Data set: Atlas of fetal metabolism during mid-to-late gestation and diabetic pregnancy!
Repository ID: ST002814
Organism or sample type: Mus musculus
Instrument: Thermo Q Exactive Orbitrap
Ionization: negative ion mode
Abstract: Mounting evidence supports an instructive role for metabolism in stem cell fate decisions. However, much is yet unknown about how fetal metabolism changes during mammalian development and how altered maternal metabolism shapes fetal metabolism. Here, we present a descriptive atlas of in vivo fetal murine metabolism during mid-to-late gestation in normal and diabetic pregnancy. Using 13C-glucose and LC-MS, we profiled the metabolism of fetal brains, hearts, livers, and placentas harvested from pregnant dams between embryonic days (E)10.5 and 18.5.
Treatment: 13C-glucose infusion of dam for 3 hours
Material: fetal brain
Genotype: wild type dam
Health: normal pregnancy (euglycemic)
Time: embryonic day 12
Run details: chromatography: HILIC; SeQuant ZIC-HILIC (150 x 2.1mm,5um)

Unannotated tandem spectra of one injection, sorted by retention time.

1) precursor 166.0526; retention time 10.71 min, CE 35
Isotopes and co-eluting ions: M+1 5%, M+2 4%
68.994 14
78.957 2
79.956 35
80.963 3
166.053 100

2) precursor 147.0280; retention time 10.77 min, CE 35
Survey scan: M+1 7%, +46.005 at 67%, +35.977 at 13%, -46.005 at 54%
85.028 56
87.007 89
101.022 27
103.038 22
129.018 23
147.028 100

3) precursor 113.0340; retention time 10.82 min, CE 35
50.960 5
68.994 100
69.033 8
113.034 9

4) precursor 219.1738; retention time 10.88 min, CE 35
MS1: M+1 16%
219.084 1
219.138 1
219.174 100
219.253 1
219.275 1

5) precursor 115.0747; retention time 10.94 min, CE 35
54.928 4
59.012 5
68.994 17
71.012 100
71.049 18
84.057 5
87.055 5
97.923 5
97.929 6
115.075 57

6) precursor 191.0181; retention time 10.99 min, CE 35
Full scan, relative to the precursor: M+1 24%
57.033 3
85.028 30
87.007 48
88.010 4
111.007 100
112.010 10
129.017 6
191.018 7

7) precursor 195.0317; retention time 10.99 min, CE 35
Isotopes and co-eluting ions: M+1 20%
87.035 18
88.011 24
88.038 22
89.014 27
90.017 11
96.959 13
96.968 32
114.017 100
115.021 40
195.031 8

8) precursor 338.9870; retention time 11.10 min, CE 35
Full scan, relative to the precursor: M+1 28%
78.957 33
96.968 100
138.979 4
150.979 4
158.924 7
176.934 6
241.010 24

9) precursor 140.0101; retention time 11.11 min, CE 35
68.013 11
73.028 5
74.992 50
78.957 100
85.028 3
122.905 7
140.010 10

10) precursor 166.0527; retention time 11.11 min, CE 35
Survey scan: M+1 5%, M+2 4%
68.994 13
79.956 35
80.964 3
122.966 2
166.053 100

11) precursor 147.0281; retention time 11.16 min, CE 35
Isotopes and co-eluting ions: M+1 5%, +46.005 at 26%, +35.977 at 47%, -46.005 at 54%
59.012 47
75.007 24
85.028 43
87.007 53
106.943 21
129.018 22
147.028 100

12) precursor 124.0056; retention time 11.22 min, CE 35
61.987 11
77.068 12
79.956 38
124.006 100

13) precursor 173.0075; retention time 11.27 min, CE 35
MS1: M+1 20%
85.028 25
90.970 8
111.007 88
111.080 5
112.011 10
129.017 6
154.946 100
154.958 44
154.996 8
155.946 7

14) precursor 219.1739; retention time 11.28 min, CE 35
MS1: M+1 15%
219.081 1
219.174 100
219.254 1

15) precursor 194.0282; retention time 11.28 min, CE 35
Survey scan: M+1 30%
87.035 46
88.010 29
89.014 30
96.968 45
113.014 100
114.017 98
158.006 12
176.018 13
176.894 11
194.028 14

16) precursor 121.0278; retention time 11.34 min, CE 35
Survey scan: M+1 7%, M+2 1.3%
51.938 4
93.033 15
94.991 33
100.932 5
121.028 100

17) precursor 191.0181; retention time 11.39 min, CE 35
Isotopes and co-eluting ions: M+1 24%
72.991 3
85.028 31
87.007 40
111.007 100
112.010 9
117.018 5
129.017 9
154.997 5
173.008 4
191.018 5

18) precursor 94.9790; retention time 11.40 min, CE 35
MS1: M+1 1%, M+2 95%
76.968 100
94.979 82

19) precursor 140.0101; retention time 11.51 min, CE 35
56.994 6
73.028 6
74.992 94
78.957 100
113.933 7
122.905 4
140.010 7

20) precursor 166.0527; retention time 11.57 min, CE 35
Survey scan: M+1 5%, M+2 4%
60.991 1
68.994 14
79.956 34
80.964 3
122.966 2
140.976 2
166.053 100

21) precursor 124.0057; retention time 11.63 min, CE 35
56.994 12
79.956 15
103.139 12
124.006 100

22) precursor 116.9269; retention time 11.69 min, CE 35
60.992 3
72.968 1
73.028 4
99.924 18
100.924 1
116.927 100

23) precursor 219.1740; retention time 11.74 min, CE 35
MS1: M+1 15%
219.082 1
219.130 1
219.139 1
219.174 100
219.254 1

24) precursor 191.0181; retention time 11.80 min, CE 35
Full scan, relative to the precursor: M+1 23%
57.033 3
85.028 33
86.031 3
87.007 51
88.010 4
111.007 100
112.010 12
129.018 7
191.018 6

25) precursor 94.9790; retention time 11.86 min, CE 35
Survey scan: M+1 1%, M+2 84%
76.968 100
94.979 79

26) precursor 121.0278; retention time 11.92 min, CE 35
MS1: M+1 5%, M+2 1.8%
93.033 15
94.991 37
121.028 100

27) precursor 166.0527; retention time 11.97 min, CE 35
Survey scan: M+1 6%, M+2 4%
68.994 15
79.956 37
80.963 3
122.966 3
140.976 1
166.053 100

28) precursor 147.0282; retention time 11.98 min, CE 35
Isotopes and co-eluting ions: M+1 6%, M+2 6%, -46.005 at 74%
51.977 27
57.033 26
59.012 31
72.992 25
82.913 28
85.028 57
87.007 52
129.018 34
139.995 30
147.028 100

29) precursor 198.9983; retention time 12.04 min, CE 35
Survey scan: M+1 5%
58.992 22
68.994 26
78.957 6
128.995 100
146.986 16
176.941 6

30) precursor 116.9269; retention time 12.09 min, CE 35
60.991 1
73.028 1
99.924 19
100.924 1
116.927 100

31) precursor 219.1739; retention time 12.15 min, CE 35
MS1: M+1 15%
78.957 1
219.174 100

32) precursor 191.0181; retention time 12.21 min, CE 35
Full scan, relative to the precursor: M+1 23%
57.033 3
85.028 32
86.031 3
87.007 56
111.007 100
112.011 10
129.017 7
191.018 7

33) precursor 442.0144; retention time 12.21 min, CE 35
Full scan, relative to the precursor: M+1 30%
78.957 100
99.013 25
150.041 58
158.924 44
234.157 23
319.850 21
394.460 23

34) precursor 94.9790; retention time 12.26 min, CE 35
76.968 100
94.979 77

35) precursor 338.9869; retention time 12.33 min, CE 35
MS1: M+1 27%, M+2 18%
78.957 39
96.968 100
138.979 4
150.978 5
158.923 6
171.885 5
176.934 7
241.010 24

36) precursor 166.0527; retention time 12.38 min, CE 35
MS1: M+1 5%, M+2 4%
68.994 12
79.956 37
80.963 3
122.966 3
140.976 2
166.053 100

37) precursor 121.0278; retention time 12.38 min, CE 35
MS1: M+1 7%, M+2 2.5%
79.955 4
93.033 21
94.991 44
121.028 100

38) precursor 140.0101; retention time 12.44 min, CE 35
73.028 15
74.992 78
78.957 100

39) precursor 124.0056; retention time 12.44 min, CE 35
56.958 20
79.956 53
119.010 28
124.006 100

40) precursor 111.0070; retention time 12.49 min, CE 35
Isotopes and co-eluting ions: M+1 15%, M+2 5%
68.994 100
69.033 8
75.059 5
85.028 7

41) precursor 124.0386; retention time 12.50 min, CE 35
54.238 80
55.596 92
58.923 85
75.273 81
82.288 88
101.549 88
119.619 100

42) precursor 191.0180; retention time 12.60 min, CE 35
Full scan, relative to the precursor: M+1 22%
57.033 4
85.028 30
87.007 47
111.007 100
112.010 11
129.017 6
191.018 7

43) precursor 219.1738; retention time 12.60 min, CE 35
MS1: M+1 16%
215.034 1
219.174 100

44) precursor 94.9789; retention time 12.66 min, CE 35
76.968 100
94.979 81

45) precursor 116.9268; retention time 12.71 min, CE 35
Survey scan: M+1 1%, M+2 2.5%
60.992 4
72.968 1
73.028 4
74.992 1
99.924 17
116.927 100

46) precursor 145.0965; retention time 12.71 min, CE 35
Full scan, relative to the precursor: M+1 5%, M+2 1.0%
56.994 8
60.991 1
83.048 2
99.080 1
100.924 2
100.984 2
101.059 2
102.054 9
128.034 4
145.097 100

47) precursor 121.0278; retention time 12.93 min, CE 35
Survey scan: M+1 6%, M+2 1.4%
60.030 4
66.882 3
79.956 5
93.033 14
94.991 63
101.125 3
121.028 100

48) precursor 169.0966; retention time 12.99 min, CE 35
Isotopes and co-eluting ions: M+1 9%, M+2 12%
58.997 4
62.008 4
67.975 4
71.012 6
78.957 10
125.095 11
128.110 4
142.122 5
169.096 100

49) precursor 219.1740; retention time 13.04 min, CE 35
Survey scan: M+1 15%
219.092 1
219.139 1
219.174 100
219.219 1
219.245 1
219.269 1

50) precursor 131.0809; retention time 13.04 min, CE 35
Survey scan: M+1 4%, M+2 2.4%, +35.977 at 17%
57.908 3
87.044 17
91.035 3
131.081 100

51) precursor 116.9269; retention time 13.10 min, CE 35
59.012 1
60.992 4
72.968 2
73.028 4
74.992 1
99.924 17
100.924 1
116.927 100

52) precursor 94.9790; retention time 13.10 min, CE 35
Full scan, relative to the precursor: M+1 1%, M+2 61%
76.968 100
94.979 83

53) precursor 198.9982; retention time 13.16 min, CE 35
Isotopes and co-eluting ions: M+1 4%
58.992 22
68.994 26
78.957 5
128.995 100
146.986 15
154.958 3
176.940 4

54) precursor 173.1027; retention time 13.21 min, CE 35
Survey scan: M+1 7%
131.081 100
132.084 3
154.946 16
154.958 3
156.076 3
173.103 5

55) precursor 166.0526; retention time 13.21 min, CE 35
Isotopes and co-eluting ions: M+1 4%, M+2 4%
60.991 1
68.994 11
79.956 34
80.964 3
122.966 4
140.976 2
166.053 100

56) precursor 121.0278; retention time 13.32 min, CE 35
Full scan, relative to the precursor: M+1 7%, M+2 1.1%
70.039 4
72.054 4
72.944 4
93.033 23
94.991 66
121.028 100

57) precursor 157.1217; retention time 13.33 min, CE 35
74.992 10
75.993 4
78.957 7
90.970 100
113.059 10
157.122 84

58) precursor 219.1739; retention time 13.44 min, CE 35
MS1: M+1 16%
219.093 1
219.130 1
219.174 100
219.268 1

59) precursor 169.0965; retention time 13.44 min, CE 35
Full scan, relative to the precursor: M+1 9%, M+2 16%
71.012 7
78.957 9
96.967 7
125.096 15
142.122 6
162.836 6
164.081 6
169.096 100

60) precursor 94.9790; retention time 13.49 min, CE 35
76.968 100
94.979 82

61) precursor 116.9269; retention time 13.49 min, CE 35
59.012 1
60.992 7
72.968 2
73.028 5
74.992 1
99.924 18
100.924 1
116.927 100

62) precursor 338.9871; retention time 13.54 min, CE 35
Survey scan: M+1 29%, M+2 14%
78.957 48
96.968 100
133.879 11
241.011 16
260.719 13
305.318 14

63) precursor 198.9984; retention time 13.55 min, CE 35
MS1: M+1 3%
58.992 17
68.994 26
78.958 3
128.995 100
130.991 4
146.986 13
154.959 3
172.975 3
176.941 6

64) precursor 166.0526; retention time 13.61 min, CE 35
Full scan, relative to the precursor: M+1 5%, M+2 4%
68.994 10
79.956 34
80.964 3
122.966 4
140.976 2
166.053 100

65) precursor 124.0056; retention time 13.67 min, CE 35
79.956 27
87.924 17
124.006 100

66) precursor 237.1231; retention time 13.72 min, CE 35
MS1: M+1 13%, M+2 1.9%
56.001 2
59.012 5
61.028 3
61.987 2
78.957 4
79.956 2
166.053 26
193.132 14
218.910 3
237.123 100

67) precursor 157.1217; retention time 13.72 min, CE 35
74.992 8
78.957 5
90.970 100
113.059 4
157.122 69

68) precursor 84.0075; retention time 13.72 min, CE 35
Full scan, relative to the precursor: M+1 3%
53.085 100
58.703 99
68.256 100

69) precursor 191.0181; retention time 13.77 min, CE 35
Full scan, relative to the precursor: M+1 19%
57.033 6
85.028 31
87.007 58
88.011 4
111.007 100
112.010 8
129.017 7
164.938 5
191.018 7

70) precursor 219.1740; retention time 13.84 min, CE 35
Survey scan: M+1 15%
219.092 1
219.130 1
219.174 100
219.269 1

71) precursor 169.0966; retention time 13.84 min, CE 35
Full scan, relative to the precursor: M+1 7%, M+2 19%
78.957 7
96.110 6
116.148 6
125.095 22
142.122 10
147.843 7
150.936 7
152.892 7
169.097 100

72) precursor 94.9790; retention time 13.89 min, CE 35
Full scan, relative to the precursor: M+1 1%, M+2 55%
76.968 100
94.979 82

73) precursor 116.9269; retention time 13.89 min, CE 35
59.012 1
60.992 7
72.968 2
73.028 7
74.992 1
99.007 1
99.924 19
116.927 100

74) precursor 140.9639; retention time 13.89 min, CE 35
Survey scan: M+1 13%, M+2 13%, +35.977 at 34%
74.992 100
75.993 6

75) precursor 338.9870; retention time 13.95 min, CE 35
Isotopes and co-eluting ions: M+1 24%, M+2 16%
55.932 13
78.957 68
96.968 100
241.010 21
244.755 14
247.846 15
298.825 16

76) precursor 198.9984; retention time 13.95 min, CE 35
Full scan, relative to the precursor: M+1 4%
58.992 22
68.994 28
78.957 5
128.995 100
146.986 14
154.958 6
172.975 3
176.940 7

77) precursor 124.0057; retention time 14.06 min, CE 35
56.994 28
105.132 26
124.006 100

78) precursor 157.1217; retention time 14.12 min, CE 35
74.992 10
78.957 5
90.970 100
113.059 8
133.016 3
157.122 63

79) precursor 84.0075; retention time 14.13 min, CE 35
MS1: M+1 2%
70.760 100
76.277 93
80.142 89
81.710 94

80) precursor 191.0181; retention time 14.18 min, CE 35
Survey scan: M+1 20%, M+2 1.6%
57.033 6
85.028 36
87.007 66
88.010 4
111.007 100
112.011 9
129.018 8
164.939 7
191.018 6

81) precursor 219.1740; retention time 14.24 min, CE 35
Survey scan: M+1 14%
78.957 1
219.174 100

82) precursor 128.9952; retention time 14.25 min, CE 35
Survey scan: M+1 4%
58.992 94
68.994 83
85.028 20
101.070 4
128.995 100

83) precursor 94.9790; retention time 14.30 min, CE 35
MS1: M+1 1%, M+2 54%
76.968 100
94.979 82

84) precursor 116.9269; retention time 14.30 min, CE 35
59.012 1
60.992 9
72.968 2
73.028 7
74.992 1
99.924 17
100.924 1
116.927 100

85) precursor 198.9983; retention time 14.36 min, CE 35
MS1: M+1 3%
58.992 22
68.994 26
78.958 8
128.995 100
146.986 14
154.958 8
172.975 3
176.941 5

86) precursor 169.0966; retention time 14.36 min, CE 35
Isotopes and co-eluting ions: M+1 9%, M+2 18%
68.012 6
71.013 7
78.092 7
78.958 26
125.096 13
142.123 6
159.097 6
169.097 100

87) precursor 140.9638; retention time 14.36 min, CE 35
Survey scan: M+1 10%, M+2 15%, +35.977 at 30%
60.992 3
74.992 100
75.993 8
140.964 3

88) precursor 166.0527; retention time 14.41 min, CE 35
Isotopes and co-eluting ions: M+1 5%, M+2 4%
60.992 1
68.994 12
79.956 37
80.963 3
122.966 5
140.976 3
166.053 100

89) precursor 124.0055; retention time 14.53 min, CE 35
75.933 25
79.956 40
124.006 100

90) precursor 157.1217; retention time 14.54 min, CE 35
74.992 9
78.957 7
90.970 100
113.059 5
133.017 3
157.122 60

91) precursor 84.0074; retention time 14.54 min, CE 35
69.666 97
72.823 96
78.232 100

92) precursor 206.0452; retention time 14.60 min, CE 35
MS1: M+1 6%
56.994 5
74.992 12
79.956 6
140.964 8
166.053 100
188.938 9

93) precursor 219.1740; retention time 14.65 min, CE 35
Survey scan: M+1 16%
78.957 1
219.174 100

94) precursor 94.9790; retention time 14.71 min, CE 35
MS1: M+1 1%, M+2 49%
76.968 100
94.979 80

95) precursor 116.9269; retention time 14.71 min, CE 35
59.013 1
60.992 9
72.968 5
73.028 10
74.992 3
99.007 1
99.924 17
100.924 1
116.927 100

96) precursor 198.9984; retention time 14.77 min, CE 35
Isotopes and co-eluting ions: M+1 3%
58.992 22
68.994 30
78.957 6
128.995 100
146.986 16
154.959 7
176.941 5

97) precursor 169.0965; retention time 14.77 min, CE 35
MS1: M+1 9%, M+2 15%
56.894 5
61.002 6
71.012 12
78.957 15
82.886 6
125.095 10
169.096 100

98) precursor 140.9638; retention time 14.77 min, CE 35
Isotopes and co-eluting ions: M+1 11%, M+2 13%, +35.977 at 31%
74.992 100
75.993 6

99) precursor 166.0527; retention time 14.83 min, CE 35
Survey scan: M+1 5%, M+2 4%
60.991 2
68.994 11
79.956 36
80.964 3
122.966 4
140.976 3
166.053 100

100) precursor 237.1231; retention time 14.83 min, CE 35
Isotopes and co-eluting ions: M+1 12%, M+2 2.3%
59.012 6
61.987 2
78.957 5
166.053 25
193.133 16
201.096 2
218.908 4
237.123 100
